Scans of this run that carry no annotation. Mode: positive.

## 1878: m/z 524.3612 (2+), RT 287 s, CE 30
# m/z,intensità
133.0862,100
89.0604,87
89.3934,45
143.7833,44
210.6231,44
96.6304,44
83.1794,42
219.8323,41
163.8177,39

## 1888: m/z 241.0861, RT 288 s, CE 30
# m/z,intensità
98.9759,100
116.9863,45
158.0127,19
176.9830,15
175.9851,13
140.0019,12
158.9728,12
134.9968,11
177.9807,10
103.0758,9
160.0456,9
142.0351,8
92.0773,7
59.0501,6
114.9831,6
102.1280,5
177.0436,5
117.0231,5

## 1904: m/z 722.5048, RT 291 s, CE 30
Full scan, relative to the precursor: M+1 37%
# m/z,intensità
89.0605,100
184.0733,53
133.0862,49
542.7677,42
335.7798,40
405.2621,39
71.0864,39
195.7840,34
250.0964,33
76.0625,31
67.9500,30
59.9511,28

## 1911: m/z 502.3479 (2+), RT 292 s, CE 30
# m/z,intensità
89.0603,100
92.0776,95
133.0862,70
88.1127,51
559.4178,47
554.5060,46
438.8525,46
447.5692,42
632.2687,42
260.3016,41
127.8842,40
150.3568,37
89.4561,37
78.0754,36
79.0588,34

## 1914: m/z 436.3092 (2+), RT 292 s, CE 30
# m/z,intensità
216.0103,100
214.9541,91
129.5155,75
300.0564,72
644.8176,72
814.6542,70
274.9662,70
71.0863,67
81.2224,63
198.2331,62
62.2988,53

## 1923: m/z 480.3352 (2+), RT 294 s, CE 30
# m/z,intensità
89.0603,100
136.9406,83
71.0864,83
720.1418,62
121.0654,54
234.5515,53
87.0449,53
335.0736,51
201.1443,48
251.4900,47
111.9666,47

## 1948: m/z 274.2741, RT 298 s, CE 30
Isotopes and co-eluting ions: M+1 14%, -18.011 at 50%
# m/z,intensità
274.2731,100
146.1539,15
128.9535,12
92.0778,10
79.9142,9
59.9185,7

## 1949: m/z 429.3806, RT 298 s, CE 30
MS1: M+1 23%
# m/z,intensità
268.2626,100
269.2661,42
89.0603,31
59.0613,27
128.9535,26
363.0263,19
75.0217,18
422.0975,17
82.0162,16
60.0768,14

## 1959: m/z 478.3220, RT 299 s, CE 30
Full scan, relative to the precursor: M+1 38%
# m/z,intensità
478.3223,100
136.9401,7
133.0861,6
71.0864,5
92.0755,5
67.0681,4
220.0196,4
265.3039,4
77.0704,4
68.9128,3

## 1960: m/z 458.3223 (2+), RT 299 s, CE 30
# m/z,intensità
92.0782,100
133.0862,63
89.0605,60
436.6102,50
71.9166,47
299.9822,40
71.0864,39
175.3526,39
180.4973,39
171.8067,39

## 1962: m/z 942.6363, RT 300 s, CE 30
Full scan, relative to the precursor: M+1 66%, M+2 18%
# m/z,intensità
89.0604,100
641.6784,50
204.7798,50
70.9924,44

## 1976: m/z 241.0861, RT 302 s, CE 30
# m/z,intensità
98.9758,100
116.9862,45
158.0126,19
175.9850,18
176.9827,17
134.9968,15
140.0018,14
160.0455,12
103.0757,10
158.9725,10
177.9808,8
176.0229,8
117.0226,5
177.0438,5
142.0349,5
95.0860,5
114.9830,5
157.9749,4

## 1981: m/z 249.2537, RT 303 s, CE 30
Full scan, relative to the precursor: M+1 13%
# m/z,intensità
132.1384,100
118.1228,34
133.1419,8

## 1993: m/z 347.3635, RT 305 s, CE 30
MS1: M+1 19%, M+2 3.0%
# m/z,intensità
118.1231,100
230.2483,50
231.2504,10
59.0614,9
108.1425,8
127.9378,8
171.1040,8
90.9960,7

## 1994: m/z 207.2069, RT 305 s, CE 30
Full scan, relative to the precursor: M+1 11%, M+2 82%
# m/z,intensità
149.0233,100
104.1074,66
57.0708,12
150.0268,10
139.1228,8
92.0775,8
69.0458,4
105.1109,3

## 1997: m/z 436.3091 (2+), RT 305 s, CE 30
# m/z,intensità
776.7340,100
92.0801,92
92.0749,91
62.0094,87
164.2166,83
113.0378,82

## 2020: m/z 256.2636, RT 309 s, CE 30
# m/z,intensità
98.9759,100
175.9855,82
256.2629,80
176.0230,78
92.0767,73
158.0123,62
194.9942,62
176.9828,36
116.9862,35
116.9723,30
136.8853,26
81.0701,26
70.8924,25
152.1598,24
80.9487,22
58.9335,20

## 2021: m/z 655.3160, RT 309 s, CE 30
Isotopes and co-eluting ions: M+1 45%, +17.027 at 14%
# m/z,intensità
599.2535,100
369.1812,80
83.0499,79
181.0249,69
287.1372,59
544.1885,58
543.1893,56
567.4963,54
371.0023,52
313.1181,52
127.0651,44

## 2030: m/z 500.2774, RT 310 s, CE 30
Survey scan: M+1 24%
# m/z,intensità
89.0605,100
102.1283,66
59.0614,56
133.0854,53
371.2624,45
104.9934,39
77.9499,37
176.8595,36

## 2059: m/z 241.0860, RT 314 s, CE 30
# m/z,intensità
98.9758,100
116.9862,46
158.0123,18
176.9827,15
140.0020,14
160.0455,14
175.9850,14
134.9964,11
158.9728,11
177.9807,7
59.0501,7
103.0758,6
157.9747,6
161.0654,4
114.9831,4
102.1282,4
176.0233,4
117.0227,4

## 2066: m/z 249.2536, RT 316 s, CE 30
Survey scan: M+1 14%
# m/z,intensità
132.1383,100
118.1228,37
133.1419,9

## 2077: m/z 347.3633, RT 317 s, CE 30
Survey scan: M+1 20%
# m/z,intensità
118.1230,100
230.2482,61
231.2505,10
112.0295,5
59.0612,5
76.0765,4

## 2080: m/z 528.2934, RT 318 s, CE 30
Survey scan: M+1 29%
# m/z,intensità
229.1430,100
92.0766,89
442.3852,87
444.4140,80
97.9611,74
141.1410,71
102.1276,70
89.0596,66

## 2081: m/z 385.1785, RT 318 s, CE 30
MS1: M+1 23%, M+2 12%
# m/z,intensità
128.9534,100
383.3303,93
85.0072,78
92.0770,71
385.1747,69
88.0714,69
115.1308,63
122.1217,61
59.0612,57
136.9413,57

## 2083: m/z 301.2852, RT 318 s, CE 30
# m/z,intensità
240.2320,100
91.0548,64
212.2373,43
298.3459,30
104.9925,28
58.0659,24
299.3493,24
98.9759,19
299.3150,19
136.9399,16
62.9823,14

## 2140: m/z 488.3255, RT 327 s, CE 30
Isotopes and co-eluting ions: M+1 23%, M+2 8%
# m/z,intensità
89.0603,100
92.0756,64
133.0862,47
195.1219,41
88.1127,39
246.9560,34
52.8932,28

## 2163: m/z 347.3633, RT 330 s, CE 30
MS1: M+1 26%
# m/z,intensità
118.1229,100
230.2480,70
231.2518,14
119.1265,8
95.0854,7
128.9537,7
87.1137,6
89.0607,6
90.1112,6

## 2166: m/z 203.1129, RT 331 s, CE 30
# m/z,intensità
149.0234,100
98.9759,54
176.9830,47
177.9807,40
57.0708,36
118.9678,30
116.9864,27
158.9724,26
114.9830,25
133.9908,19
119.0190,17
159.9702,13
153.9682,13
141.1023,13
160.0456,13
164.9304,12
135.9563,10
161.0396,10

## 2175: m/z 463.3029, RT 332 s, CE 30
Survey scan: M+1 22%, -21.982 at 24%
# m/z,intensità
463.3017,100
136.9402,43
59.0613,42
320.2979,17
77.0254,12
52.0548,11

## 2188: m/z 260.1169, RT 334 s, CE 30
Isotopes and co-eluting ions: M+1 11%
# m/z,intensità
98.9758,100
116.9861,40
176.9831,28
158.9726,15
158.0124,15
134.9965,14
177.0432,12
176.0231,11
132.1383,11
160.0456,10
175.9847,7
104.9929,7
140.0019,7
159.0331,6
114.9830,6
92.0777,5
177.0177,5
157.9746,4

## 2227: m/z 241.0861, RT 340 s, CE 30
# m/z,intensità
98.9759,100
116.9862,47
158.0123,19
176.9824,15
134.9966,15
175.9851,13
158.9723,12
160.0457,11
140.0020,9
177.9807,9
59.0501,7
103.0759,5
117.0227,5
157.9750,4
142.0348,4
102.1285,4
177.0439,4
193.1605,4

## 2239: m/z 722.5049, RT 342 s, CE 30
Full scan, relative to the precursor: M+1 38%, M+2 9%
# m/z,intensità
89.0603,100
184.0733,65
133.0859,50
92.0795,47
85.1019,36
87.0446,32
419.6848,31
497.5553,30
71.0864,30
247.2041,28
67.9574,26

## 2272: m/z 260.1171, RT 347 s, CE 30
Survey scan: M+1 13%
# m/z,intensità
98.9758,100
116.9862,55
176.9831,26
132.1384,19
134.9968,16
158.9723,16
158.0122,15
140.0017,11
160.0451,10
176.0231,10
114.9831,9
177.0433,9
117.0226,6
157.9747,6
177.0178,5
175.9849,5
153.9669,5
194.9933,4

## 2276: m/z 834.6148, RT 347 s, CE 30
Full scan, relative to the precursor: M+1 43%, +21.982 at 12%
# m/z,intensità
89.0603,100
447.3282,42
739.6255,42
419.0376,39
115.0807,36
241.0331,34

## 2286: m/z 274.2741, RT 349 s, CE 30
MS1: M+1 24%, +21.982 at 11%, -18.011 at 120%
# m/z,intensità
274.2731,100
146.1539,62
91.0057,20
57.7504,18

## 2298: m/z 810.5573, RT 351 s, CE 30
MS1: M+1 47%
# m/z,intensità
89.0603,100
92.0763,46
233.7497,43
220.1046,37
437.6926,35
188.8834,34
310.2110,34

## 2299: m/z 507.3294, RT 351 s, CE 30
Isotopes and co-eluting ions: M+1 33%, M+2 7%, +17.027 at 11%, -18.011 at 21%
# m/z,intensità
507.3257,100
59.0613,50
467.8886,20
102.1281,20
446.2456,20
64.0525,19
265.0300,18
223.0736,18
101.9788,17
55.0568,17

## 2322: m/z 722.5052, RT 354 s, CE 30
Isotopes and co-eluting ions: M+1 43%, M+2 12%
# m/z,intensità
89.0603,100
133.0857,50
92.0774,41
184.0740,41
71.0866,32
597.2083,31
320.3586,27
87.0071,25
346.8121,24
311.1404,23
96.0637,23

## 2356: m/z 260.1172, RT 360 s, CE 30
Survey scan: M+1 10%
# m/z,intensità
98.9759,100
116.9863,38
176.9835,22
132.1384,20
158.9725,14
177.0435,11
158.0126,11
176.0224,9
160.0457,8
134.9964,8
175.9850,7
114.9830,7
194.9937,7
140.0023,6
135.0326,6
153.9672,6
117.0225,5
159.0321,4

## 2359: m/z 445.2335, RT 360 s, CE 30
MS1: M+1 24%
# m/z,intensità
59.0614,100
337.0765,23
279.2224,21
315.8511,21
347.8529,20
181.0165,19
59.0743,17
58.0218,17
83.9189,16

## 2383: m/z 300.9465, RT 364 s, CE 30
# m/z,intensità
240.2318,100
92.0770,80
136.9397,54
298.3455,29
59.0613,27
230.2243,25
113.9153,23
92.0826,22
56.0049,20

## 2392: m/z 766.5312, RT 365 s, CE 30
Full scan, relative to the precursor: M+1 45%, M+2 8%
# m/z,intensità
89.0606,100
133.0858,89
92.0760,86
713.2521,52
178.2061,45
92.0813,42
663.4767,42
80.9344,41

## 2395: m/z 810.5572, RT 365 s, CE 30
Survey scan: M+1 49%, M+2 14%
# m/z,intensità
88.5030,100
296.4460,99
114.0591,94
92.0784,94
338.4766,93
289.4561,92
204.4572,90
119.7104,85
107.4451,81
101.5161,78
67.9611,72
76.3320,72

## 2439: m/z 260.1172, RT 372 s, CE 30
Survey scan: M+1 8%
# m/z,intensità
98.9758,100
116.9862,43
176.9832,26
158.0125,18
158.9723,17
140.0019,13
132.1383,12
134.9963,12
175.9847,10
160.0456,10
177.0433,10
114.9831,8
176.0231,8
146.1539,6
104.9931,5
159.0331,5
177.9813,5
117.0226,4

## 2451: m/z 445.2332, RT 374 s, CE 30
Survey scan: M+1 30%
# m/z,intensità
59.0613,100
419.8014,18
201.9244,18
215.2261,17
79.9895,17
325.2339,15
59.0588,14

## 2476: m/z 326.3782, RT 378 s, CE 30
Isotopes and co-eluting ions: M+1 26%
# m/z,intensità
326.3781,100
268.2632,14
59.0612,8
92.0772,7
104.9933,6
118.9785,5
129.1316,5
132.0990,5

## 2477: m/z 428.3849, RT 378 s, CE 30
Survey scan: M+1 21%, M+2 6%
# m/z,intensità
59.0613,100
92.0779,36
322.3092,18
262.7722,13
263.0852,12
144.9783,11
113.1305,10
114.8735,10
59.9646,10
110.1122,10

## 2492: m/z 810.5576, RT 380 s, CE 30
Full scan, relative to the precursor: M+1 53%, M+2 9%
# m/z,intensità
454.5565,100
493.6741,95
133.0855,95
136.8560,89
123.9350,88
177.0542,82

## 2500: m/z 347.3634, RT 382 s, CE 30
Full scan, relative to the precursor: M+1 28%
# m/z,intensità
118.1230,100
230.2477,85
93.9349,16
231.2511,16
75.9766,16
333.8524,15
119.1263,14
223.8277,14
107.8928,14
202.0213,14
57.0709,12

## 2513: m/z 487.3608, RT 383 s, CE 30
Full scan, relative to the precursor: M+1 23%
# m/z,intensità
487.3582,100
89.0604,31
59.0612,31
92.0776,22
102.0916,18
423.9299,16
88.1126,16
156.0648,15
282.9097,15
133.0851,14
271.8784,14
52.8980,10

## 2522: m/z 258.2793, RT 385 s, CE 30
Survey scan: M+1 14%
# m/z,intensità
98.9759,100
116.9862,53
158.9723,23
176.9828,22
158.0128,17
258.2787,17
134.9964,15
176.0224,12
175.9852,10
177.0432,9
58.0660,8
140.0019,7
114.9832,7
92.0778,6
194.9923,6
159.0079,5
195.9898,5
157.9745,4

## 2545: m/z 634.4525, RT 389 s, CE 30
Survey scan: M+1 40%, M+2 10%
# m/z,intensità
89.0604,100
133.0858,51
184.0745,49
272.1559,30
177.1115,26
53.9396,17

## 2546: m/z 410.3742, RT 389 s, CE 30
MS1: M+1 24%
# m/z,intensità
59.0613,100
92.0788,6
373.6347,5
129.3741,5
71.9264,5
79.1917,5
59.8127,4
66.6752,4

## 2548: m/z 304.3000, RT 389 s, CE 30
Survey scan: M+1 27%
# m/z,intensità
304.2989,100
91.0549,61
212.2357,28
92.0766,27
104.9925,26

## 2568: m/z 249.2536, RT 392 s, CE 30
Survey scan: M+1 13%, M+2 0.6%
# m/z,intensità
132.1384,100
118.1229,37
133.1418,9

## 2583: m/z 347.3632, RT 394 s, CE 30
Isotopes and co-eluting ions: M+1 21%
# m/z,intensità
118.1229,100
230.2480,28
92.0779,28
104.9928,22
128.9534,14

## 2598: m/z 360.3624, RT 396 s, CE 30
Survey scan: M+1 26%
# m/z,intensità
258.2794,100
119.0856,71
104.1073,64
360.3637,58
92.0784,45
59.0612,34
91.0545,33
132.1394,33
138.0117,32

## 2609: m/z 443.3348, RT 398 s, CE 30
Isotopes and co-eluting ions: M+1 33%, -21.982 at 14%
# m/z,intensità
59.0613,100
443.3328,71
128.9537,18
291.7722,17
74.1061,14

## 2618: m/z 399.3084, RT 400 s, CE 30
# m/z,intensità
399.3072,100
59.0612,71
283.2607,49
85.1016,39
71.0862,39
136.9408,33
129.0542,32
188.2103,28
92.0792,27
154.9333,26
85.9377,23

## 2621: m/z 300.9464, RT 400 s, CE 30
# m/z,intensità
240.2319,100
136.9401,39
59.0613,27
98.9765,23
270.1762,20
82.0238,19
73.9954,18
154.1065,18
73.9908,17

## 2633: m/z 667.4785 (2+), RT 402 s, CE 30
# m/z,intensità
133.0858,100
1170.8778,53
326.5174,52
555.4470,51
549.4231,50
177.1125,47
109.5238,42
167.9546,42

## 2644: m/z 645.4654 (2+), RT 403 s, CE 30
# m/z,intensità
92.0759,100
133.0861,97
177.1121,61
703.2827,51
696.8873,49
1235.0699,47
887.9992,46
137.2631,42
210.4641,40
133.0953,39
154.9079,39
129.2028,37
103.7631,36

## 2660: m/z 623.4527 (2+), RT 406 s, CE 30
# m/z,intensità
89.0605,100
133.0863,98
177.1121,61
934.1584,45
770.8807,42
343.8552,40
483.9857,39
498.4183,39
102.4189,36
144.7323,34

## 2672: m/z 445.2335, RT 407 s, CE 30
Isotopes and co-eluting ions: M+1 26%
# m/z,intensità
59.0612,100
443.3368,20
305.0664,16
104.9927,13

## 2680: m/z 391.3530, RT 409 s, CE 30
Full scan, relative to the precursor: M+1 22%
# m/z,intensità
59.0613,100
149.0228,84
92.0792,31
132.1385,27
128.9537,18
147.8876,16
142.8155,16
57.0708,16
89.0607,15
192.1472,15
312.7281,15
114.9160,15
217.9456,13

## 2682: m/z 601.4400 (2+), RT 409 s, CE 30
# m/z,intensità
89.0603,100
133.0857,88
92.0790,49
177.1122,37
285.2220,29
1168.2238,29
535.8419,28
259.6039,28
485.3848,27
327.0892,25
94.3591,25
315.6068,24
111.1307,21

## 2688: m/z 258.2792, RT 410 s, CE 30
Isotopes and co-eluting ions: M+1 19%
# m/z,intensità
98.9758,100
258.2789,58
116.9862,47
176.9831,33
58.0660,27
158.0127,16
158.9726,14
177.0431,13
175.9858,11
176.0235,11
134.9969,10
140.0027,9
256.2641,7
114.9828,6
194.9942,6
159.0324,5
135.9570,5
177.0185,5

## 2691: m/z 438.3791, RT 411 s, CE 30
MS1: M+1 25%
# m/z,intensità
89.0604,100
92.0770,71
59.0613,71
88.1127,69
133.0853,48
109.9369,34
53.9707,28

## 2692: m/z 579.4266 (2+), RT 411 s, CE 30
# m/z,intensità
89.0604,100
133.0857,61
136.9401,54
978.0630,40
795.6965,32
709.7911,31
724.0840,30
218.9418,28
87.9125,28
102.5716,27
116.8569,27

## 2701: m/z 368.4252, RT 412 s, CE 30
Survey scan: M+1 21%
# m/z,intensità
368.4243,100
129.0550,49
104.9922,28
59.0612,25
154.0659,20
132.9243,19
101.0603,19
277.9613,18
53.0094,14

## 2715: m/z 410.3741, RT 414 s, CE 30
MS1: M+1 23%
# m/z,intensità
59.0613,100
92.0779,11
128.9536,11
305.8907,9
234.0894,8
355.4150,7
117.0911,7

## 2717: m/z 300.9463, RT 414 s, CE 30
# m/z,intensità
240.2321,100
136.9400,56
92.0779,27
298.3473,18
179.8205,16

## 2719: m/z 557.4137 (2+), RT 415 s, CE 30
# m/z,intensità
89.0603,100
133.0860,48
177.1123,38
829.3466,35
288.4361,32
92.0781,32
141.9303,30
338.3633,27
178.1340,27
189.1297,26
117.6179,26
89.1453,25
104.4966,25
83.0520,24
165.8693,24
101.1362,24
121.2230,24

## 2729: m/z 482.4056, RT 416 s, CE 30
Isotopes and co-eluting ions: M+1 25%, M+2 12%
# m/z,intensità
89.0601,100
92.0766,94
59.0614,61
133.0856,58
136.9396,54
102.0916,49
343.6617,38
80.8692,33
118.9935,30
52.0741,29

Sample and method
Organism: Homo sapiens
Instrument: Thermo Q Exactive Orbitrap
Study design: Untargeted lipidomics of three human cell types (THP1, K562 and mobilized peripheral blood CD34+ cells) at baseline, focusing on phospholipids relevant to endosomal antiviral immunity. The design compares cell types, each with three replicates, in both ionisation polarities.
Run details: strain: mobilized peripheral blood CD34+ cells; material: cultured cells; chromatography: Reversed phase; ACQUITY UPLC HSS T3 (150 x 2.1mm,1.8um); group: mPB-CD34+
Data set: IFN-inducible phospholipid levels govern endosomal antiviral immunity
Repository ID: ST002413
